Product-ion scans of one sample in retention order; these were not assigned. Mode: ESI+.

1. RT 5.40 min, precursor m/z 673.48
strong (>30%): 187.11 201.12 270.24
medium (5-30%): 59.97 115.62 123.09 124.07 130.52 140.07 151.08 173.10 253.15 291.20 305.22 369.28 387.20 569.39 673.50

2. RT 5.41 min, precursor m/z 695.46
strong (>30%): 165.10 180.07 183.12 201.11 223.08 226.09 323.12 496.32 515.74 527.78 578.22 609.38 624.83 628.22 691.35 692.39 695.47 695.51

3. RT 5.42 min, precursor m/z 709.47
strong (>30%): 69.30 167.07 201.12 280.56 283.18 323.26 323.31 346.86 395.29 405.29 423.29 431.82 437.76 447.79 611.00 623.41 707.51 709.48

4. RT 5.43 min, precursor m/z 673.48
strong (>30%): 61.54 137.10 148.13 165.10 201.12 291.20 369.27 387.22 473.37
medium (5-30%): 154.08 161.10 185.13 257.51 258.88 270.24 284.26 459.88 480.79

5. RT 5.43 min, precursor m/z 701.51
strong (>30%): 138.09 165.10 183.12 201.12 202.13 284.25 319.23 383.28 401.24 402.24 701.52
medium (5-30%): 102.10 126.09 166.11 201.16 384.30 427.22 501.41

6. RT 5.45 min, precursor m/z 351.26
strong (>30%): 100.04 102.09 112.04 138.09 165.10 183.11 184.10 201.12
medium (5-30%): 64.51 71.57 75.45 103.10 122.10 150.05 154.09 166.10 202.04 260.00

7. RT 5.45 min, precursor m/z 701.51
strong (>30%): 201.12
medium (5-30%): 100.04 122.09 154.08 183.11 202.12 216.19 217.12 262.77 284.26 302.14 319.23 320.24 322.87 384.29 401.24 583.41 701.51

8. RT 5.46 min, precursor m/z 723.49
strong (>30%): 112.04 121.60 205.09 323.23 367.21 438.24 517.66 524.39 591.38 646.89 681.44 721.48 723.48
medium (5-30%): 45.88 449.09 525.41 535.40 620.24

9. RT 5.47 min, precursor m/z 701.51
strong (>30%): 201.12
medium (5-30%): 98.35 100.04 102.09 115.28 154.09 165.10 176.96 177.07 202.13 284.26 285.26 308.48 319.23 383.29 401.24 420.62 701.52

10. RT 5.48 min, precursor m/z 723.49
strong (>30%): 371.10 435.29 624.40 723.47 723.49
medium (5-30%): 92.00 108.08 196.09 201.13 207.59 222.13 243.96 275.60 319.24 336.28 358.19 390.85 533.36

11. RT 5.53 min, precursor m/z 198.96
strong (>30%): 138.95 140.96 156.96 158.97 174.98
medium (5-30%): 105.83 110.51 120.95 122.95 122.96 123.96 126.95 136.35 150.95 154.94 167.00 187.93 192.01

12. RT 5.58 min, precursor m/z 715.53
strong (>30%): 201.12 397.30
medium (5-30%): 100.04 102.09 138.09 154.09 180.11 183.10 187.13 190.23 258.27 287.15 319.23 401.24 508.36 673.40 712.21 715.53

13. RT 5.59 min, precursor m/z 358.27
strong (>30%): 100.04 102.09
medium (5-30%): 81.95 84.69 91.56 100.11 119.12 120.09 133.95 138.09 165.10 166.11 168.10 184.09 201.12 262.92 282.13 319.23

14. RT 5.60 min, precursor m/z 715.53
strong (>30%): 201.12 319.23 715.53
medium (5-30%): 102.09 138.08 165.10 170.13 184.10 202.13 203.13 298.27 315.30 397.31 401.24 515.41 542.73 612.35 686.69

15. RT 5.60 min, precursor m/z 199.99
strong (>30%): 138.95 156.96 158.97 176.98
medium (5-30%): 48.05 50.55 84.40 106.99 121.70 128.95 132.05 141.95 152.26 156.99 161.96 163.96 174.98 177.97

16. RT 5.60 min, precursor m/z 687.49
strong (>30%): 151.59 153.11 168.11 201.12 209.71 233.14 298.27 304.83 387.22 523.93 623.13
medium (5-30%): 124.07 149.50 353.22 383.31 402.24 513.77 570.85

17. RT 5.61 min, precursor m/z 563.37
strong (>30%): 563.37
medium (5-30%): 142.40 160.61 166.09 179.12 222.14 303.64 323.39 349.19 405.21 407.82 431.10 435.24 448.70 450.98 458.04 489.14 539.29

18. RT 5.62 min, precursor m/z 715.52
strong (>30%): 102.09 201.12 715.55
medium (5-30%): 100.04 165.10 166.11 174.12 184.14 185.10 195.91 298.27 401.24 402.23 600.29 703.12 711.92 713.51 715.51

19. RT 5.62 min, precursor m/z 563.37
strong (>30%): 563.38
medium (5-30%): 50.85 91.03 127.04 146.09 150.75 304.17 305.13 357.25 359.17 369.91 406.22 438.80 445.11 458.73 474.31 477.82 521.97

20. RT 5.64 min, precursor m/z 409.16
strong (>30%): 140.11 186.00 187.11 201.13 213.12 236.88 242.92 293.13 302.00 310.93 311.82 314.85 316.87 329.38 362.39 370.90 409.16 409.32

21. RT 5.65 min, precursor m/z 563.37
strong (>30%): 129.06 193.78 293.72 453.77 563.38
medium (5-30%): 102.57 171.03 217.19 269.89 270.68 295.15 308.51 385.73 449.20 473.78 497.31 507.81 509.28

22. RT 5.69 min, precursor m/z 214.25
strong (>30%): 72.97 77.69 78.05 84.96 139.03 151.06 158.98 184.93 185.02 214.25
medium (5-30%): 121.49 156.99 157.41 157.74 162.96 191.07

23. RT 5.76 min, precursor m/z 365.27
strong (>30%): 100.04 102.09 103.09 201.12 202.13
medium (5-30%): 63.98 79.08 101.06 123.11 128.23 137.11 138.16 147.01 156.11 168.09 184.10 237.10 312.29

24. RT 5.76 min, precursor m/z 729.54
strong (>30%): 100.04 183.12 201.12 202.12 283.13 312.29 401.25 729.55
medium (5-30%): 115.09 139.10 151.16 171.42 208.12 297.84 319.23 377.28 411.33 412.33

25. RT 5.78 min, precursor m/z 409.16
strong (>30%): 409.16
medium (5-30%): 80.74 155.42 179.31 210.07 238.88 240.08 293.18 296.92 300.24 304.80 310.85 311.88 316.85 327.38 350.88 367.01 379.18

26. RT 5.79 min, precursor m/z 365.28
strong (>30%): 102.09 137.11 154.08 165.10 184.09 201.13 209.07 283.63
medium (5-30%): 104.12 114.57 120.08 137.15 155.15 226.92 239.43 250.86 290.91 312.31

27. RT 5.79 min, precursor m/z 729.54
strong (>30%): 201.12 312.30 319.23 729.55
medium (5-30%): 63.64 83.54 102.09 146.60 168.10 203.16 249.39 352.20 382.18 401.24 409.15 409.23 487.28 611.46

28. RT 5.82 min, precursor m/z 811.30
strong (>30%): 425.13 426.14
medium (5-30%): 427.14
weak (<5%): 425.21 428.14

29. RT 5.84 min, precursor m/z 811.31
strong (>30%): 425.14 426.14
medium (5-30%): 73.14 106.74 297.63 424.14 425.08 427.14 694.29 715.84
weak (<5%): 108.68 147.48 319.90 329.48 365.19 420.88 425.51 478.35

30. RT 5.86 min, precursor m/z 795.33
strong (>30%): 409.16 410.16
medium (5-30%): 83.35 84.81 144.97 217.15 217.21 289.10 300.06 401.05 480.20 495.78 575.70 588.29 604.71 632.72 637.15 637.39

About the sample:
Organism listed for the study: Actinomyces
Mass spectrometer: maXis
Data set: ICBG Stuffs Upload
